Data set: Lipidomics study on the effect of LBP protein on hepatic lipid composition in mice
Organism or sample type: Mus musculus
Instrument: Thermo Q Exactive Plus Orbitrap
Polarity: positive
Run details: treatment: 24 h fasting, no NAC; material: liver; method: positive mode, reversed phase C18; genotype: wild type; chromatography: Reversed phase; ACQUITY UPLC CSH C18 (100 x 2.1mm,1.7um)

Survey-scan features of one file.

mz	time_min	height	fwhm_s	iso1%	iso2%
567.3788	5.07	3.0e6	11	33	6
490.4245	5.07	9.9e5	15	-	-
545.3972	5.07	9.8e5	11	-	-
590.4560	5.09	4.8e5	11	38	-
546.4042	5.11	8.0e5	11	28	-
574.4368	5.13	6.8e6	10	35	7
473.3169	5.13	4.5e6	10	31	5
518.3748	5.13	3.3e6	10	34	5
560.4214	5.13	2.6e6	10	35	7
490.3435	5.13	5.9e5	10	34	-
426.4659	5.13	5.1e5	11	31	-
593.3953	5.15	1.0e6	10	34	7
579.3789	5.18	6.2e5	10	38	-
605.3954	5.27	5.5e5	10	27	-
580.4324	5.55	1.5e6	8	36	8
884.5413	5.57	5.9e6	10	56	17
385.2725	5.57	2.1e6	10	26	3
867.5151	5.57	8.6e5	10	54	19
889.4966	5.57	7.5e5	11	59	18
912.5726	5.57	5.8e5	11	58	18
774.5623	5.60	2.4e6	10	46	14
904.8282	5.60	1.1e6	47	-	-
928.8293	5.60	7.6e5	41	58	-
926.8136	5.60	7.2e5	47	66	-
738.3338	5.64	7.7e5	10	44	13
588.4530	5.69	7.3e5	8	34	-
528.4974	5.78	1.2e6	10	44	-
675.6750	5.80	7.6e6	8	47	11
360.3224	5.80	7.9e5	10	22	-
774.5624	5.83	7.5e6	8	44	13
361.2725	5.83	2.6e6	11	24	-
843.5147	5.83	2.4e6	9	-	-
586.4671	5.83	1.9e6	8	49	14
786.5270	5.83	1.2e6	12	57	32
482.3230	5.83	1.1e6	15	-	-
624.4466	5.83	7.3e5	7	40	-
762.5050	5.83	7.0e5	15	50	-
796.5091	5.83	6.4e5	19	-	-
810.5267	5.83	6.1e5	14	49	-
411.3821	5.83	5.7e5	7	32	-
796.5449	5.85	4.3e6	11	45	-
822.5619	5.85	4.3e6	12	48	-
798.5617	5.85	2.9e6	8	46	-
590.4405	5.85	2.2e6	8	43	-
790.5576	5.85	1.8e6	10	52	17
814.5573	5.85	1.8e6	10	45	-
758.5673	5.85	1.1e6	15	53	-
865.4968	5.85	8.0e5	9	51	-
804.5513	5.85	7.3e5	11	46	-
756.5515	5.85	7.0e5	7	43	-
816.5720	5.85	6.7e5	19	47	-
778.4993	5.85	6.1e5	16	49	-
513.5342	5.87	5.0e6	9	34	7
496.3385	5.87	4.1e6	12	27	4
876.7974	5.87	2.4e6	22	53	-
520.3389	5.87	1.5e6	15	31	-
612.4225	5.87	1.5e6	7	35	-
524.3700	5.87	1.4e6	12	27	-
780.5507	5.87	1.2e6	9	42	-
812.5420	5.87	1.0e6	9	39	-
806.5667	5.87	1.0e6	12	44	-
232.0608	5.87	9.9e5	8	-	-
782.5666	5.87	9.6e5	12	56	28
568.3383	5.87	9.5e5	15	-	-
840.5698	5.87	8.8e5	11	35	-
786.5971	5.87	7.1e5	13	48	-
522.3549	5.87	6.2e5	12	24	-
760.5818	5.87	6.2e5	12	40	-
810.5973	5.87	6.0e5	11	58	24
907.7688	5.87	5.3e5	11	52	29
808.5803	5.87	4.8e5	12	-	-
874.7827	5.89	4.2e6	13	54	-
872.7676	5.89	2.4e6	15	70	-
879.7386	5.89	1.8e6	9	55	-
898.7824	5.89	1.7e6	12	67	-
542.3204	5.89	1.5e6	9	30	-
901.8014	5.89	1.3e6	13	-	-
877.7243	5.89	1.2e6	9	61	-
848.7675	5.89	1.1e6	16	61	-
896.7676	5.89	8.9e5	12	67	-
903.7399	5.89	8.6e5	11	61	-
922.7821	5.89	8.2e5	12	69	-
905.7543	5.89	8.1e5	12	65	-
590.3206	5.89	8.0e5	9	36	-
853.7234	5.89	7.6e5	8	44	-
920.7678	5.89	5.3e5	13	56	-
846.7521	5.89	5.1e5	13	53	-
870.7524	5.89	5.1e5	11	55	-
518.3205	5.92	2.8e6	9	26	-
820.5463	5.92	2.7e6	9	54	-
798.5244	5.92	1.2e6	7	40	18
544.3379	5.92	1.1e6	13	33	-
546.3518	5.92	1.0e6	9	25	-
881.7529	5.92	9.7e5	11	62	27
566.3199	5.92	7.6e5	9	28	-
932.6227	5.92	5.8e5	5	-	-
842.5301	5.92	5.0e5	9	-	-
886.5562	5.94	3.5e6	7	53	20
844.5479	5.94	2.5e6	11	48	-
846.5579	5.94	1.2e6	11	48	-
800.5764	5.94	9.3e5	15	49	-
925.5178	5.94	7.8e5	15	61	-
526.2916	5.94	6.7e5	13	40	-
869.5307	5.94	6.3e5	5	-	-
780.5145	5.94	6.2e5	18	-	-
454.2917	5.94	5.8e5	15	-	-
387.2892	5.94	5.8e5	7	-	-
848.5770	5.94	5.7e5	12	46	-
825.5055	5.94	5.7e5	12	61	-
937.5788	5.94	5.3e5	7	80	-
870.5594	5.94	5.1e5	7	74	-
604.4589	5.94	5.0e5	8	-	-
562.4481	5.94	4.8e5	5	-	-
629.4385	5.94	4.8e5	20	36	-
955.5668	5.96	8.2e6	5	61	24
961.6485	5.96	5.0e6	5	76	-
297.2778	5.96	3.1e6	7	19	-
794.5290	5.96	2.7e6	7	43	-
976.6624	5.96	1.4e6	7	64	16
528.4974	5.96	1.4e6	8	27	-
391.2830	5.96	7.5e5	23	28	-
975.6644	5.96	7.3e5	7	-	-
818.5290	5.96	5.1e5	10	-	-
337.2725	5.98	9.7e6	7	23	-
385.2724	5.98	9.6e6	7	29	-
819.5147	5.98	7.8e6	7	44	12
772.5467	5.98	2.6e6	8	42	-
841.4966	5.98	2.3e6	10	53	-
801.5039	5.98	1.7e6	7	53	13
863.4788	5.98	1.1e6	8	50	-
419.3143	5.98	4.8e5	20	35	-
451.3669	6.00	1.5e6	7	36	-
864.5724	6.00	1.1e6	15	61	-
1655.0486	6.00	5.8e5	5	101	-
606.4756	6.10	1.1e6	8	39	10
340.3564	6.14	9.0e5	10	23	-
498.2874	6.14	8.8e5	7	28	-
783.5907	6.17	2.2e6	7	52	16
480.2769	6.17	9.3e5	7	29	-
766.5634	6.17	6.4e5	7	47	-
812.5418	6.26	5.0e6	7	46	16
698.4986	6.26	3.4e6	7	42	13
670.4673	6.26	2.3e6	7	47	8
361.2726	6.26	1.4e6	8	24	-
795.5152	6.26	1.3e6	7	44	-
754.5605	6.26	1.2e6	7	56	11
740.5458	6.26	1.1e6	7	49	16
817.4975	6.26	8.7e5	8	48	-
840.5721	6.26	6.6e5	14	55	-
566.4529	6.26	5.2e5	8	35	-
726.5331	6.26	4.9e5	5	48	-
883.5818	6.28	8.4e5	7	62	-
886.5565	6.30	9.4e5	10	54	22
929.8332	6.37	5.0e5	83	-	-
618.4644	6.37	4.9e5	7	42	-
328.3023	6.37	4.9e5	7	25	-
927.8169	6.40	5.7e5	83	-	-
798.5622	6.42	2.3e6	14	45	-
702.5059	6.42	1.7e6	8	37	-
816.5731	6.42	1.5e6	7	49	17
780.5158	6.42	1.3e6	8	51	19
820.5457	6.42	8.1e5	14	42	-
815.4794	6.42	5.9e5	10	54	-
788.5420	6.44	8.8e6	8	46	12
337.2727	6.44	5.5e6	8	23	2
771.5154	6.44	2.7e6	7	44	12
793.4974	6.44	1.6e6	8	50	-
536.5026	6.44	4.9e5	8	38	-
774.5625	6.47	1.5e6	21	45	-
476.2968	6.47	5.9e5	7	36	-
802.5362	6.49	1.4e6	11	48	-
595.4105	6.49	6.4e5	7	24	-
852.5520	6.49	4.8e5	11	59	-
796.5467	6.51	9.2e5	14	47	-
752.5211	6.54	1.1e6	10	33	-
620.4913	6.54	7.1e5	8	37	18
576.4649	6.54	5.3e5	8	33	-
778.5367	6.56	4.0e6	7	46	11
862.5576	6.56	5.1e5	8	47	-
854.5527	6.56	4.8e5	15	-	-
701.4767	6.65	7.6e5	7	50	-
888.5726	6.65	6.2e5	7	50	-
900.5571	6.70	1.2e6	7	46	18
836.5415	6.70	5.8e5	7	57	-
726.5290	6.72	7.2e6	7	46	-
653.4405	6.72	5.3e6	7	44	10
711.4928	6.72	3.5e6	7	37	8
697.4774	6.72	3.0e6	7	-	-
675.4218	6.72	1.4e6	7	46	10
691.3960	6.72	1.0e6	7	49	12
556.5285	6.74	2.3e6	8	34	7
632.4789	6.74	1.2e6	5	38	-
814.5564	6.74	1.1e6	9	48	-
618.4638	6.74	4.8e5	5	41	-
802.5930	6.81	5.7e5	8	-	-
828.5518	6.83	4.5e6	15	51	18
655.4901	6.83	9.1e5	15	41	8
469.3277	6.83	7.5e5	30	37	-
850.5345	6.83	6.6e5	8	53	-
694.5624	6.83	4.8e5	15	49	-
838.5570	6.85	7.5e6	7	51	16
798.5626	6.85	3.0e6	11	45	25
339.2884	6.85	2.1e6	8	21	-
821.5296	6.85	1.6e6	7	-	-
385.2725	6.85	1.6e6	7	30	-
843.5121	6.85	1.3e6	7	44	-
447.3458	6.85	1.2e6	23	27	-
492.4035	6.85	1.0e6	25	34	-
866.5879	6.85	9.9e5	11	54	14
876.5584	6.85	7.4e5	8	51	-
620.4913	6.85	5.0e5	7	-	-
796.5477	6.88	6.4e5	8	57	-
822.5649	6.90	1.8e6	15	51	-
820.5461	6.90	1.1e6	11	-	-
608.4643	6.92	2.4e6	8	36	8
864.5726	6.92	9.9e5	11	57	-
762.5264	6.92	8.7e5	10	44	-
826.5921	6.95	6.8e5	8	-	-
653.4744	6.95	6.2e5	10	36	-
900.5492	6.97	2.5e6	5	59	23
776.5182	6.99	3.5e6	8	44	-
728.5211	6.99	2.3e6	7	44	13
786.5044	6.99	1.5e6	7	58	14
442.3529	6.99	1.1e6	7	26	-
802.5934	6.99	8.4e5	7	45	-
812.5417	6.99	5.8e5	7	38	-
792.4909	6.99	5.4e5	7	-	-
429.3715	7.04	6.1e5	7	-	-
556.5284	7.09	1.1e7	7	37	8
840.5720	7.09	1.4e6	16	49	-
578.5101	7.09	6.5e5	5	-	-
614.5003	7.09	5.2e5	7	52	-
794.5299	7.11	4.1e6	7	49	16
814.5571	7.11	3.7e6	8	51	-
541.5653	7.11	3.0e6	7	42	8
842.5861	7.11	7.1e5	15	49	25
810.5019	7.11	6.0e5	5	48	26
800.5171	7.13	4.6e6	5	49	-
675.5426	7.13	4.1e6	7	51	14
797.5305	7.13	1.1e6	8	33	-
361.2725	7.13	1.1e6	7	23	-
590.4802	7.13	8.7e5	7	36	-
697.5246	7.13	5.5e5	5	59	-
816.4905	7.13	5.3e5	8	-	-
928.8293	7.15	9.4e5	74	-	-
905.8328	7.15	7.9e5	73	52	19
930.8440	7.15	5.6e5	77	65	-
900.5569	7.17	9.7e6	7	54	19
599.5024	7.17	8.0e6	8	40	9
623.5025	7.17	4.0e6	7	43	-
771.5160	7.17	3.4e6	8	-	-
822.5619	7.17	2.7e6	9	46	-
883.5309	7.17	2.2e6	7	47	21
793.4962	7.17	2.0e6	7	-	-
816.5734	7.17	1.8e6	5	52	-
905.5127	7.17	9.4e5	7	62	-
600.4630	7.17	6.0e5	11	40	-
928.5896	7.17	5.2e5	7	60	-
1551.0585	7.20	5.6e5	4	60	49
839.6019	7.20	5.3e5	7	-	-
798.5628	7.22	3.2e6	8	45	24
818.5072	7.22	2.0e6	7	51	18
462.1452	7.22	8.3e5	11	33	21
870.5188	7.22	7.1e5	5	-	-
1561.0976	7.22	7.0e5	5	-	-
752.5201	7.24	1.6e6	8	46	-
766.5366	7.24	1.5e6	9	54	-
678.5052	7.24	8.2e5	8	-	-
640.5150	7.24	7.5e5	8	59	-
301.2247	7.24	6.6e5	15	-	-
858.5024	7.24	5.6e5	8	-	-
876.5489	7.26	6.5e6	7	66	-
201.1345	7.26	2.1e6	8	14	-
808.5576	7.26	1.5e6	7	29	-
201.1406	7.26	1.2e6	7	-	-
201.3854	7.26	1.1e6	7	-	-
894.5192	7.26	1.0e6	7	-	-
213.6383	7.26	1.0e6	5	-	-
1608.0945	7.26	9.4e5	4	73	-
892.5228	7.26	9.0e5	8	64	-
848.5809	7.26	7.7e5	9	-	-
926.5725	7.26	7.4e5	8	49	-
1584.0951	7.26	6.8e5	8	-	-
201.3913	7.26	6.0e5	7	-	-
748.5475	7.26	5.8e5	7	-	-
213.8893	7.26	5.5e5	7	-	-
213.6446	7.26	5.2e5	5	-	-
339.2882	7.29	6.9e6	8	26	4
337.2724	7.29	6.7e6	7	22	-
773.5292	7.29	5.6e6	7	39	10
842.5073	7.29	2.0e6	11	45	-
818.5882	7.29	1.6e6	5	42	12
796.5146	7.29	8.0e5	5	-	-
712.4891	7.29	5.8e5	7	-	-
634.5069	7.29	5.8e5	7	45	-
1578.0737	7.29	5.2e5	8	-	-
723.5395	7.31	2.0e6	7	35	-
762.5026	7.33	2.5e6	8	45	-
880.5817	7.35	3.1e6	10	60	26
557.4549	7.35	2.5e6	5	33	-
698.5339	7.35	8.0e5	8	-	-
894.5465	7.35	7.4e5	5	-	-
556.5085	7.35	5.5e5	5	-	-
301.2151	7.35	5.4e5	7	-	-
703.4892	7.35	4.9e5	5	-	-
858.5695	7.38	1.7e6	10	55	-
726.5660	7.38	5.9e5	5	-	-
776.5186	7.42	2.3e6	7	52	-
705.5545	7.42	9.0e5	9	40	-
903.4932	7.42	6.8e5	8	225	-
736.4901	7.44	5.1e6	6	46	-
704.5215	7.44	3.0e6	12	35	-
728.5208	7.44	2.9e6	9	50	-
902.8139	7.44	2.3e6	90	67	-
900.7978	7.44	2.2e6	12	-	-
898.7826	7.44	1.3e6	13	-	-
904.8275	7.44	1.2e6	10	-	-
524.3697	7.44	1.2e6	16	37	-
817.4953	7.44	1.1e6	5	-	-
924.7949	7.44	8.7e5	8	55	-
848.7670	7.44	8.2e5	30	55	-
878.8117	7.44	7.4e5	41	-	-
786.5998	7.44	6.9e5	14	-	-
922.7825	7.44	6.5e5	9	-	-
623.5026	7.47	8.8e6	5	40	-
881.5118	7.47	6.7e6	9	51	16
1735.0795	7.47	3.6e6	6	112	57
795.5140	7.47	3.4e6	6	44	-
840.5716	7.47	3.2e6	6	47	-
759.5696	7.47	2.7e6	6	48	-
934.6873	7.47	2.7e6	6	33	-
313.2726	7.47	2.2e6	9	-	-
219.1358	7.47	1.8e6	6	-	-
383.3295	7.47	1.8e6	9	38	-
520.3383	7.47	1.5e6	21	-	-
915.6465	7.47	1.4e6	5	-	-
911.6140	7.47	1.1e6	8	-	-
1740.0394	7.47	1.1e6	5	105	-
219.1425	7.47	1.0e6	5	-	-
960.6519	7.47	9.5e5	6	-	-
544.3384	7.47	8.4e5	19	-	-
897.4828	7.47	7.6e5	6	-	-
743.5395	7.47	5.4e5	6	-	-
866.5875	7.47	5.2e5	10	-	-
889.6302	7.48	1.1e7	6	59	21
768.5510	7.48	1.0e7	6	51	-
904.5843	7.48	6.4e6	12	55	13
1718.0555	7.48	4.2e6	6	89	55
1138.7530	7.48	3.7e6	5	88	-
698.4975	7.48	2.9e6	6	43	-
850.5946	7.48	1.9e6	10	63	39
617.5135	7.48	1.4e6	8	-	-
1667.0310	7.48	9.9e5	6	69	-
838.5924	7.48	9.3e5	9	-	-
219.3867	7.48	8.7e5	6	-	-
497.3419	7.48	8.6e5	23	-	-
926.8131	7.48	8.6e5	13	-	-
896.7657	7.48	7.7e5	10	74	-
555.2919	7.48	5.5e5	5	-	-
207.6384	7.50	5.8e6	9	16	-
738.5053	7.50	4.8e6	6	51	-
207.6447	7.50	3.6e6	9	18	-
207.8892	7.50	3.2e6	9	-	-
1689.0922	7.50	2.2e6	5	117	60
207.8955	7.50	2.0e6	8	-	-
410.2654	7.50	4.8e5	23	-	-
1660.1272	7.52	5.7e6	5	87	57
1252.8686	7.52	1.7e6	5	85	-
888.6208	7.52	1.1e6	7	-	-
393.3377	7.52	1.0e6	5	-	-
874.6049	7.52	9.5e5	9	-	-
868.5232	7.55	1.6e6	5	-	-
838.5560	7.57	2.6e6	5	52	-
1592.0632	7.57	1.4e6	5	113	-
621.4868	7.57	1.2e6	7	-	-
907.5272	7.57	1.1e6	15	-	-
649.5184	7.57	1.0e6	9	-	-
885.5454	7.59	8.8e6	7	47	19
802.5340	7.59	6.3e6	7	50	-
1610.1114	7.59	2.8e6	7	77	41
920.5623	7.59	1.9e6	6	51	-
859.4846	7.59	7.5e5	5	-	-
821.5320	7.59	5.3e5	5	-	-
742.5362	7.61	7.5e6	7	54	15
826.5937	7.61	2.3e6	13	52	17
1584.0972	7.61	2.1e6	6	86	-
1560.0956	7.61	1.8e6	9	93	76
1635.1130	7.61	1.8e6	5	45	-
626.4772	7.61	1.7e6	6	-	-
824.5813	7.61	1.4e6	10	51	-
1510.0785	7.61	1.3e6	5	94	-
1566.0529	7.61	1.0e6	9	-	-
930.6037	7.61	7.5e5	15	-	-
1665.0856	7.61	7.0e5	7	-	-
664.4557	7.61	5.9e5	14	-	-
810.5973	7.61	5.2e5	24	-	-
482.3227	7.61	4.8e5	11	-	-
752.5188	7.63	6.3e6	8	45	-
826.5340	7.63	4.8e6	10	53	-
798.5621	7.63	3.1e6	6	55	-
